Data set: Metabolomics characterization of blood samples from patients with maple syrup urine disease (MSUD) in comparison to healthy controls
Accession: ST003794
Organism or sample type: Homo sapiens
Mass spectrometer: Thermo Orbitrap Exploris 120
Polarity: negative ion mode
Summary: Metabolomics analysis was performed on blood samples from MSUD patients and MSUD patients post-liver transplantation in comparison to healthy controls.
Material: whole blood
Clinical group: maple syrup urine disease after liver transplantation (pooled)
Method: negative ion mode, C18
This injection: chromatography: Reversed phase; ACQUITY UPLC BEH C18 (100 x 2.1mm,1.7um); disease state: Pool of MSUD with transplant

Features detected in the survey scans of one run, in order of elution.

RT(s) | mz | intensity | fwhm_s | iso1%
99 | 344.1826 | 6.8e4 | 2 | -
99 | 285.0858 | 6.8e4 | 3 | -
99 | 229.1082 | 6.1e4 | 4 | -
99 | 204.0797 | 5.9e4 | 2 | -
99 | 355.1276 | 5.5e4 | 1 | -
99 | 197.0819 | 5.4e4 | 3 | -
99 | 491.0764 | 5.3e4 | 1 | -
99 | 588.2029 | 5.2e4 | 3 | -
99 | 131.9443 | 2.6e5 | 5 | -
99 | 202.1084 | 1.7e5 | 2 | -
99 | 383.1445 | 1.5e5 | 2 | 37
99 | 184.0979 | 1.4e5 | 2 | -
99 | 210.0772 | 1.1e5 | 2 | -
99 | 384.1218 | 6.7e4 | 2 | -
99 | 714.2915 | 5.0e4 | 3 | -
99 | 217.0652 | 4.2e5 | 2 | -
99 | 179.0574 | 3.9e5 | 2 | -
99 | 213.0339 | 2.8e5 | 2 | -
99 | 229.1558 | 1.8e5 | 2 | 16
99 | 183.0775 | 1.1e5 | 2 | -
99 | 316.9906 | 6.4e4 | 2 | -
99 | 655.3607 | 5.6e4 | 1 | -
100 | 204.0666 | 1.7e5 | 3 | -
100 | 261.1344 | 9.8e4 | 2 | -
100 | 696.3630 | 8.1e4 | 2 | -
100 | 745.8975 | 7.7e4 | 2 | 63
100 | 283.0825 | 6.1e4 | 3 | -
100 | 389.1354 | 8.4e4 | 2 | -
100 | 137.0244 | 7.0e4 | 2 | -
100 | 142.9249 | 6.5e5 | 6 | -
100 | 215.1289 | 3.0e5 | 2 | 13
100 | 298.0868 | 7.6e4 | 2 | -
100 | 430.1654 | 6.6e4 | 2 | -
100 | 135.0451 | 5.8e4 | 4 | -
100 | 591.3151 | 5.6e4 | 2 | -
100 | 296.0603 | 5.0e4 | 3 | -
101 | 200.8589 | 5.5e5 | 3 | -
101 | 238.0721 | 4.2e5 | 2 | 12
101 | 468.0542 | 2.5e5 | 2 | 20
101 | 215.0020 | 1.9e5 | 2 | -
101 | 186.0560 | 1.5e5 | 2 | -
101 | 413.2406 | 5.8e4 | 1 | -
101 | 474.1917 | 1.7e5 | 3 | 22
101 | 181.0870 | 8.4e4 | 4 | -
101 | 240.0878 | 6.6e4 | 2 | -
101 | 528.2021 | 6.2e4 | 4 | -
101 | 93.0345 | 5.7e4 | 1 | -
101 | 420.1812 | 2.9e5 | 2 | 20
101 | 166.0510 | 1.8e5 | 3 | -
101 | 198.0230 | 1.3e5 | 2 | -
101 | 424.0126 | 8.7e4 | 2 | -
101 | 507.0649 | 8.3e4 | 1 | -
101 | 411.9913 | 7.8e4 | 2 | -
101 | 246.0749 | 7.4e4 | 3 | -
101 | 149.0343 | 5.7e4 | 5 | -
101 | 131.9443 | 6.5e5 | 3 | -
101 | 78.9189 | 6.3e5 | 2 | -
101 | 115.9207 | 3.9e5 | 4 | -
101 | 218.9968 | 7.2e4 | 3 | -
101 | 295.0535 | 6.9e4 | 3 | -
101 | 261.1244 | 6.7e4 | 2 | -
101 | 443.1649 | 6.6e4 | 6 | -
101 | 243.0445 | 6.2e4 | 2 | -
101 | 259.1187 | 5.2e4 | 11 | -
102 | 162.9339 | 4.6e5 | 23 | -
102 | 269.0796 | 1.5e5 | 2 | -
102 | 472.1759 | 1.2e5 | 2 | -
102 | 532.2336 | 1.0e5 | 4 | 31
102 | 446.1602 | 7.6e4 | 4 | -
102 | 183.1027 | 2.0e5 | 6 | -
102 | 175.0976 | 1.5e5 | 2 | -
102 | 285.1821 | 1.2e5 | 2 | -
102 | 368.1479 | 6.5e4 | 2 | -
102 | 260.8608 | 5.4e4 | 5 | -
102 | 317.1143 | 5.0e4 | 3 | -
102 | 134.0611 | 2.0e5 | 2 | -
102 | 157.9447 | 1.9e5 | 26 | -
102 | 230.0129 | 1.6e5 | 2 | -
102 | 425.2182 | 8.8e4 | 6 | -
102 | 690.2916 | 8.0e4 | 4 | -
102 | 457.1624 | 5.1e4 | 5 | -
102 | 248.9732 | 5.1e4 | 2 | -
102 | 153.0194 | 4.2e5 | 2 | 11
102 | 518.2179 | 1.6e5 | 5 | -
102 | 277.9762 | 1.0e5 | 2 | -
102 | 434.1595 | 9.7e4 | 4 | -
102 | 243.1714 | 9.3e4 | 3 | -
102 | 188.9516 | 8.5e4 | 3 | -
102 | 214.1449 | 6.3e4 | 2 | -
102 | 456.1544 | 6.3e4 | 4 | 57
102 | 190.9480 | 5.4e4 | 1 | -
103 | 78.9189 | 6.6e5 | 1 | -
103 | 470.1964 | 5.2e5 | 2 | 24
103 | 162.9397 | 1.9e5 | 25 | -
103 | 401.2406 | 1.5e5 | 2 | -
103 | 458.1604 | 1.4e5 | 2 | 30
103 | 225.0598 | 1.1e5 | 3 | -
103 | 674.2967 | 1.0e5 | 4 | -
103 | 428.0052 | 9.2e4 | 3 | -
103 | 429.0045 | 8.5e4 | 3 | -
103 | 172.0404 | 6.4e4 | 3 | -
103 | 253.0444 | 6.1e4 | 2 | -
103 | 334.0481 | 5.5e4 | 2 | -
103 | 273.1074 | 5.4e4 | 2 | -
103 | 398.2660 | 5.3e4 | 2 | -
103 | 688.2756 | 5.0e4 | 7 | -
103 | 156.0124 | 3.4e5 | 3 | 9
103 | 238.0774 | 3.4e5 | 2 | 26
103 | 530.2179 | 1.7e5 | 5 | -
103 | 239.0853 | 1.3e5 | 3 | -
103 | 672.2809 | 9.8e4 | 5 | -
103 | 273.1708 | 8.4e4 | 2 | -
103 | 253.0414 | 8.1e4 | 3 | -
103 | 490.1866 | 6.2e4 | 3 | -
103 | 510.1884 | 5.2e4 | 2 | -
103 | 229.1445 | 3.4e5 | 2 | 14
103 | 225.0696 | 2.4e5 | 2 | 23
103 | 448.1570 | 1.0e5 | 3 | -
103 | 423.2026 | 8.8e4 | 6 | 36
103 | 206.9408 | 7.4e4 | 7 | -
103 | 188.0717 | 5.8e4 | 2 | -
104 | 131.9443 | 5.5e5 | 2 | -
104 | 313.1195 | 2.6e5 | 3 | 17
104 | 526.9590 | 2.5e5 | 2 | 20
104 | 182.0095 | 1.8e5 | 3 | -
104 | 435.1674 | 9.8e4 | 4 | 41
104 | 530.9528 | 9.4e4 | 2 | -
104 | 243.1238 | 8.9e4 | 11 | -
104 | 632.2857 | 8.4e4 | 4 | 42
104 | 504.2020 | 6.5e4 | 4 | -
104 | 458.0030 | 5.1e4 | 3 | -
104 | 115.0765 | 4.1e5 | 4 | -
104 | 482.0699 | 3.8e5 | 2 | 21
104 | 143.0714 | 1.9e5 | 2 | -
104 | 585.0186 | 1.9e5 | 1 | -
104 | 255.1139 | 1.7e5 | 2 | -
104 | 149.0608 | 9.1e4 | 3 | -
104 | 299.1865 | 8.0e4 | 3 | -
104 | 284.1139 | 7.3e4 | 2 | -
104 | 449.1649 | 5.4e4 | 4 | -
104 | 581.2862 | 5.3e4 | 2 | -
104 | 80.9168 | 6.6e5 | 2 | -
104 | 639.3435 | 5.2e5 | 1 | 34
104 | 583.2808 | 5.2e5 | 3 | 36
104 | 89.0244 | 4.6e5 | 13 | -
104 | 433.0745 | 3.5e5 | 1 | -
104 | 188.0066 | 2.5e5 | 2 | -
104 | 107.0503 | 2.4e5 | 1 | -
104 | 583.0217 | 2.1e5 | 1 | -
104 | 141.9286 | 2.0e5 | 30 | -
104 | 207.0121 | 1.9e5 | 3 | -
104 | 526.2595 | 1.8e5 | 2 | 26
104 | 397.0034 | 1.5e5 | 2 | -
104 | 271.9847 | 1.5e5 | 2 | -
104 | 286.9324 | 1.5e5 | 2 | -
104 | 179.8827 | 1.4e5 | 2 | -
104 | 225.1132 | 9.2e4 | 8 | -
104 | 119.0348 | 8.6e4 | 1 | -
104 | 302.6606 | 6.2e4 | 2 | -
104 | 160.9389 | 3.9e5 | 26 | -
104 | 407.2075 | 1.8e5 | 6 | 28
104 | 135.0425 | 1.7e5 | 65 | -
104 | 514.3247 | 1.0e5 | 3 | -
104 | 79.9574 | 8.9e4 | 1 | -
104 | 385.1692 | 8.7e4 | 2 | -
104 | 611.2168 | 8.7e4 | 2 | -
104 | 517.0932 | 7.3e4 | 2 | -
104 | 143.1078 | 7.2e4 | 2 | -
104 | 648.1907 | 7.2e4 | 1 | -
104 | 520.2336 | 6.0e4 | 3 | -
105 | 434.1967 | 5.3e5 | 2 | 22
105 | 189.1132 | 3.3e5 | 4 | -
105 | 560.1013 | 8.8e4 | 2 | -
105 | 752.4278 | 7.7e4 | 1 | -
105 | 482.1580 | 7.6e4 | 2 | -
105 | 340.9404 | 6.3e4 | 3 | -
105 | 78.9189 | 6.9e5 | 5 | -
105 | 476.2073 | 3.3e5 | 2 | 20
105 | 409.2232 | 2.0e5 | 5 | 27
105 | 656.2860 | 1.7e5 | 2 | 34
105 | 211.0976 | 1.2e5 | 3 | -
105 | 696.3645 | 1.2e5 | 2 | 42
105 | 516.0956 | 1.0e5 | 2 | -
105 | 431.2288 | 7.4e4 | 2 | -
105 | 271.1188 | 6.2e4 | 6 | -
105 | 226.0179 | 5.5e4 | 2 | -
105 | 212.9792 | 6.7e5 | 4 | 7
105 | 432.1811 | 2.1e5 | 2 | -
105 | 157.0870 | 2.0e5 | 4 | -
105 | 306.0766 | 1.9e5 | 4 | -
105 | 228.1605 | 1.5e5 | 2 | -
105 | 141.0921 | 1.5e5 | 2 | -
105 | 693.8680 | 1.2e5 | 2 | 73
105 | 160.9311 | 9.6e4 | 12 | -
105 | 155.0714 | 9.0e4 | 4 | -
105 | 185.0819 | 8.6e4 | 8 | -
105 | 506.2177 | 7.4e4 | 2 | -
105 | 507.1329 | 7.2e4 | 8 | -
105 | 329.1143 | 6.3e4 | 1 | -
105 | 606.2688 | 6.2e4 | 8 | -
